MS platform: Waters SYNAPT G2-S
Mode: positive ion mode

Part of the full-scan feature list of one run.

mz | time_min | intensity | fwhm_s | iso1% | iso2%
910.732 | 13.54 | 3.3e2 | 3 | - | -
417.336 | 13.54 | 3.3e2 | 9 | - | -
749.504 | 13.54 | 3.2e2 | 4 | - | -
371.326 | 13.54 | 2.8e2 | 3 | - | -
971.683 | 13.54 | 2.4e2 | 5 | - | -
787.607 | 13.54 | 2.2e2 | 1 | - | -
788.589 | 13.54 | 4.8e2 | 6 | - | -
952.702 | 13.54 | 4.7e2 | 5 | - | -
843.590 | 13.54 | 4.1e2 | 4 | - | -
899.688 | 13.54 | 3.9e2 | 7 | - | -
955.741 | 13.54 | 3.6e2 | 7 | - | -
944.704 | 13.54 | 3.4e2 | 6 | - | -
945.725 | 13.54 | 3.0e2 | 14 | - | -
370.355 | 13.54 | 2.7e2 | 4 | - | -
813.598 | 13.54 | 2.6e2 | 2 | - | -
795.682 | 13.54 | 2.3e2 | 3 | - | -
399.325 | 13.55 | 5.4e2 | 5 | - | -
571.465 | 13.55 | 4.8e2 | 10 | - | -
679.563 | 13.55 | 4.4e2 | 15 | - | -
604.599 | 13.55 | 4.1e2 | 14 | - | -
928.702 | 13.55 | 3.9e2 | 4 | - | -
505.390 | 13.55 | 3.4e2 | 7 | - | -
419.315 | 13.55 | 3.0e2 | 12 | - | -
413.269 | 13.55 | 2.9e2 | 5 | - | -
770.602 | 13.55 | 2.8e2 | 4 | - | -
151.039 | 13.55 | 2.4e2 | 4 | - | -
885.559 | 13.55 | 2.2e2 | 6 | - | -
685.516 | 13.55 | 4.4e2 | 9 | - | -
343.295 | 13.55 | 4.4e2 | 9 | - | -
947.792 | 13.55 | 3.6e2 | 9 | 92 | -
483.407 | 13.55 | 3.0e2 | 6 | - | -
628.593 | 13.55 | 3.0e2 | 5 | - | -
343.229 | 13.55 | 2.9e2 | 7 | - | -
961.781 | 13.55 | 2.7e2 | 10 | - | -
747.565 | 13.55 | 2.6e2 | 6 | - | -
904.763 | 13.55 | 2.4e2 | 5 | - | -
617.510 | 13.57 | 3.4e2 | 7 | - | -
666.641 | 13.57 | 2.8e2 | 7 | - | -
841.575 | 13.60 | 5.7e2 | 10 | - | -
658.514 | 13.60 | 5.6e2 | 6 | - | -
628.609 | 13.60 | 4.0e2 | 5 | - | -
945.790 | 13.60 | 3.8e2 | 8 | - | -
617.550 | 13.60 | 3.7e2 | 17 | - | -
719.543 | 13.60 | 3.3e2 | 4 | - | -
672.533 | 13.60 | 3.3e2 | 6 | - | -
808.679 | 13.60 | 3.1e2 | 6 | - | -
199.180 | 13.60 | 2.9e2 | 5 | - | -
277.217 | 13.60 | 2.9e2 | 12 | - | -
929.697 | 13.60 | 2.8e2 | 8 | - | -
239.149 | 13.60 | 2.8e2 | 11 | - | -
133.086 | 13.60 | 2.7e2 | 8 | - | -
801.624 | 13.60 | 2.6e2 | 4 | - | -
871.731 | 13.60 | 2.4e2 | 8 | - | -
730.566 | 13.61 | 4.9e2 | 9 | - | -
688.158 | 13.61 | 4.0e2 | 5 | - | -
599.503 | 13.61 | 4.0e2 | 29 | - | -
124.087 | 13.61 | 4.0e2 | 10 | - | -
798.629 | 13.61 | 3.7e2 | 13 | 68 | -
787.593 | 13.61 | 3.0e2 | 5 | - | -
925.685 | 13.61 | 5.1e2 | 9 | - | -
967.719 | 13.61 | 5.1e2 | 5 | - | -
297.238 | 13.61 | 4.1e2 | 6 | - | -
663.459 | 13.61 | 4.0e2 | 7 | - | -
339.290 | 13.61 | 3.4e2 | 7 | - | -
342.309 | 13.61 | 3.1e2 | 13 | - | -
840.587 | 13.61 | 3.0e2 | 4 | - | -
963.794 | 13.61 | 2.9e2 | 7 | - | -
959.764 | 13.61 | 2.9e2 | 5 | - | -
1009.752 | 13.61 | 2.9e2 | 2 | - | -
811.614 | 13.61 | 2.5e2 | 8 | - | -
929.720 | 13.62 | 5.3e2 | 13 | - | -
715.514 | 13.62 | 4.3e2 | 8 | - | -
424.363 | 13.62 | 4.2e2 | 10 | - | -
451.363 | 13.62 | 3.6e2 | 11 | - | -
669.540 | 13.62 | 3.5e2 | 3 | - | -
469.330 | 13.62 | 3.3e2 | 5 | - | -
965.706 | 13.62 | 3.1e2 | 4 | - | -
955.678 | 13.62 | 2.4e2 | 7 | - | -
597.488 | 13.62 | 2.4e2 | 9 | - | -
855.613 | 13.62 | 2.2e2 | 8 | - | -
171.149 | 13.63 | 5.4e2 | 4 | - | -
385.292 | 13.63 | 4.3e2 | 10 | - | -
383.311 | 13.63 | 4.3e2 | 3 | - | -
443.335 | 13.63 | 4.3e2 | 9 | - | -
928.703 | 13.63 | 5.4e2 | 3 | - | -
746.563 | 13.63 | 5.2e2 | 4 | - | -
952.710 | 13.63 | 4.7e2 | 5 | - | -
935.734 | 13.63 | 4.6e2 | 9 | - | -
889.576 | 13.63 | 2.9e2 | 6 | - | -
789.582 | 13.63 | 2.9e2 | 8 | - | -
799.560 | 13.63 | 2.7e2 | 7 | - | -
907.700 | 13.63 | 2.7e2 | 9 | - | -
600.501 | 13.63 | 2.7e2 | 6 | - | -
861.658 | 13.63 | 2.5e2 | 5 | - | -
327.235 | 13.64 | 4.6e2 | 5 | - | -
716.542 | 13.64 | 4.2e2 | 7 | - | -
815.551 | 13.64 | 4.1e2 | 3 | - | -
887.564 | 13.64 | 3.8e2 | 4 | - | -
686.540 | 13.64 | 3.7e2 | 6 | - | -
825.585 | 13.64 | 3.7e2 | 6 | - | -
838.552 | 13.64 | 3.4e2 | 6 | - | -
505.387 | 13.64 | 3.4e2 | 2 | - | -
642.518 | 13.64 | 3.4e2 | 10 | - | -
716.520 | 13.64 | 3.3e2 | 2 | - | -
491.373 | 13.64 | 3.1e2 | 2 | - | -
956.762 | 13.64 | 3.0e2 | 8 | - | -
400.372 | 13.64 | 3.0e2 | 7 | - | -
937.747 | 13.64 | 4.9e2 | 22 | - | -
365.279 | 13.64 | 4.5e2 | 7 | - | -
836.540 | 13.64 | 4.3e2 | 3 | - | -
494.391 | 13.64 | 4.1e2 | 3 | - | -
118.041 | 13.64 | 3.7e2 | 5 | - | -
747.488 | 13.64 | 3.1e2 | 8 | - | -
136.062 | 13.64 | 2.6e2 | 6 | - | -
843.613 | 13.65 | 3.6e2 | 3 | - | -
140.002 | 13.65 | 3.5e2 | 3 | - | -
887.721 | 13.65 | 3.0e2 | 9 | - | -
783.603 | 13.65 | 2.5e2 | 2 | - | -
835.636 | 13.65 | 2.4e2 | 3 | - | -
765.632 | 13.66 | 3.9e2 | 3 | - | -
901.679 | 13.66 | 3.7e2 | 3 | - | -
865.575 | 13.66 | 3.1e2 | 6 | - | -
740.633 | 13.66 | 2.9e2 | 5 | - | -
899.699 | 13.66 | 2.9e2 | 3 | - | -
741.542 | 13.66 | 2.5e2 | 7 | - | -
795.692 | 13.66 | 2.4e2 | 4 | - | -
443.316 | 13.67 | 3.0e2 | 4 | - | -
633.499 | 13.67 | 2.7e2 | 4 | - | -
549.489 | 13.67 | 2.5e2 | 7 | - | -
957.691 | 13.68 | 4.2e2 | 15 | - | -
591.490 | 13.68 | 3.5e2 | 6 | - | -
959.725 | 13.68 | 3.4e2 | 4 | - | -
788.537 | 13.68 | 3.2e2 | 2 | - | -
749.514 | 13.68 | 3.0e2 | 14 | - | -
827.596 | 13.68 | 2.3e2 | 3 | - | -
134.069 | 13.68 | 4.0e2 | 12 | - | -
788.581 | 13.68 | 3.8e2 | 6 | - | -
954.729 | 13.68 | 3.3e2 | 3 | - | -
552.505 | 13.68 | 2.7e2 | 5 | - | -
773.597 | 13.68 | 2.2e2 | 2 | - | -
703.543 | 13.68 | 4.4e2 | 11 | - | -
421.353 | 13.68 | 3.8e2 | 2 | - | -
616.325 | 13.68 | 3.6e2 | 5 | - | -
765.648 | 13.68 | 3.3e2 | 8 | - | -
403.316 | 13.68 | 3.3e2 | 5 | - | -
630.614 | 13.68 | 3.0e2 | 4 | - | -
834.613 | 13.68 | 2.4e2 | 9 | - | -
901.707 | 13.69 | 4.8e2 | 2 | - | -
319.285 | 13.69 | 4.2e2 | 11 | - | -
195.123 | 13.69 | 4.1e2 | 14 | - | -
603.592 | 13.69 | 3.6e2 | 10 | - | -
955.671 | 13.69 | 3.2e2 | 2 | - | -
942.700 | 13.69 | 3.1e2 | 2 | - | -
632.490 | 13.69 | 3.0e2 | 4 | - | -
969.739 | 13.69 | 2.7e2 | 10 | - | -
761.596 | 13.69 | 2.3e2 | 2 | - | -
124.086 | 13.70 | 3.5e2 | 3 | - | -
607.557 | 13.70 | 4.8e2 | 21 | - | -
595.342 | 13.70 | 4.6e2 | 6 | - | -
954.753 | 13.70 | 3.1e2 | 3 | - | -
710.205 | 13.70 | 2.7e2 | 2 | - | -
787.604 | 13.70 | 2.7e2 | 3 | - | -
281.248 | 13.70 | 2.6e2 | 4 | - | -
767.647 | 13.71 | 5.5e2 | 2 | 59 | -
686.549 | 13.71 | 4.1e2 | 3 | - | -
938.576 | 13.71 | 4.1e2 | 16 | - | -
971.673 | 13.71 | 3.5e2 | 4 | - | -
976.743 | 13.71 | 3.1e2 | 4 | - | -
783.605 | 13.71 | 2.4e2 | 3 | - | -
973.695 | 13.71 | 4.9e2 | 5 | - | -
393.296 | 13.71 | 4.5e2 | 3 | - | -
927.686 | 13.71 | 3.9e2 | 5 | - | -
151.096 | 13.71 | 3.9e2 | 8 | - | -
494.389 | 13.71 | 2.4e2 | 2 | - | -
923.691 | 13.71 | 4.3e2 | 12 | - | -
952.718 | 13.71 | 4.1e2 | 11 | - | -
925.718 | 13.71 | 3.8e2 | 2 | - | -
399.328 | 13.71 | 2.8e2 | 4 | - | -
965.710 | 13.71 | 2.6e2 | 6 | - | -
429.322 | 13.71 | 2.4e2 | 3 | - | -
759.574 | 13.71 | 2.4e2 | 14 | - | -
449.380 | 13.71 | 2.2e2 | 4 | - | -
925.688 | 13.72 | 5.5e2 | 3 | - | -
765.639 | 13.72 | 5.0e2 | 5 | - | -
955.756 | 13.72 | 4.6e2 | 3 | - | -
943.717 | 13.72 | 4.3e2 | 4 | - | -
935.553 | 13.72 | 3.9e2 | 4 | - | -
864.571 | 13.72 | 3.7e2 | 14 | - | -
959.704 | 13.72 | 3.6e2 | 10 | - | -
969.716 | 13.72 | 3.6e2 | 7 | - | -
659.520 | 13.72 | 3.4e2 | 4 | - | -
613.351 | 13.72 | 3.2e2 | 5 | - | -
139.123 | 13.72 | 2.4e2 | 4 | - | -
793.672 | 13.73 | 4.7e2 | 5 | - | -
187.145 | 13.73 | 4.2e2 | 14 | - | -
413.271 | 13.73 | 3.3e2 | 4 | - | -
839.626 | 13.73 | 3.1e2 | 3 | - | -
598.490 | 13.73 | 3.0e2 | 5 | - | -
769.596 | 13.73 | 2.4e2 | 3 | - | -
949.517 | 13.73 | 2.3e2 | 4 | - | -
